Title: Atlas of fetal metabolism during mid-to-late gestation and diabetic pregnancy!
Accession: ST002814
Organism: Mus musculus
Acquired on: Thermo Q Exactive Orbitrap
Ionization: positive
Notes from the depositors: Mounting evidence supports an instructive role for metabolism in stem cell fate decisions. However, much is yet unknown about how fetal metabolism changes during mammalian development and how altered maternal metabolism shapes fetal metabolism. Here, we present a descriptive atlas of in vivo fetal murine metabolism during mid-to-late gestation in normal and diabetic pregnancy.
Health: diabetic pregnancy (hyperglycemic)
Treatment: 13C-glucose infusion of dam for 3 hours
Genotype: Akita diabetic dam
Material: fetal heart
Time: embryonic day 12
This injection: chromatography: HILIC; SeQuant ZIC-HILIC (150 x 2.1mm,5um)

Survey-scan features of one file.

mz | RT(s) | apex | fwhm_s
351.1574 | 395 | 2.3e4 | 16
289.0483 | 395 | 2.0e4 | 13
332.0747 | 398 | 1.4e5 | 23
285.1278 | 398 | 1.3e5 | 23
574.0935 | 398 | 1.1e5 | 22
349.1170 | 398 | 4.6e4 | 22
264.1074 | 398 | 3.4e4 | 29
380.0959 | 398 | 3.0e4 | 19
216.0863 | 398 | 2.9e4 | 35
596.0749 | 398 | 2.8e4 | 16
201.0156 | 398 | 2.7e4 | 16
218.0445 | 398 | 2.7e4 | 35
190.0820 | 398 | 2.6e4 | 16
224.0552 | 398 | 2.4e4 | 13
193.1333 | 398 | 2.4e4 | 26
497.2015 | 398 | 2.1e4 | 23
149.1283 | 398 | 1.8e4 | 16
505.3261 | 398 | 1.7e4 | 32
137.0808 | 398 | 1.6e4 | 32
170.0445 | 398 | 1.4e4 | 19
253.1107 | 401 | 2.3e5 | 23
258.1274 | 401 | 2.3e5 | 23
286.1140 | 401 | 2.2e5 | 29
255.1174 | 401 | 2.0e5 | 23
134.0811 | 401 | 2.0e5 | 26
310.1199 | 401 | 1.6e5 | 23
254.1141 | 401 | 1.4e5 | 23
515.1873 | 401 | 1.0e5 | 23
277.0993 | 401 | 9.3e4 | 23
280.1094 | 401 | 9.1e4 | 23
212.1151 | 401 | 6.2e4 | 97
212.1368 | 401 | 5.9e4 | 48
204.0977 | 401 | 5.6e4 | 29
189.1063 | 401 | 5.4e4 | 26
485.1769 | 401 | 5.1e4 | 19
493.2052 | 401 | 5.1e4 | 19
212.0514 | 401 | 5.0e4 | 38
314.0841 | 401 | 4.5e4 | 19
292.1021 | 401 | 3.7e4 | 19
463.1945 | 401 | 3.5e4 | 26
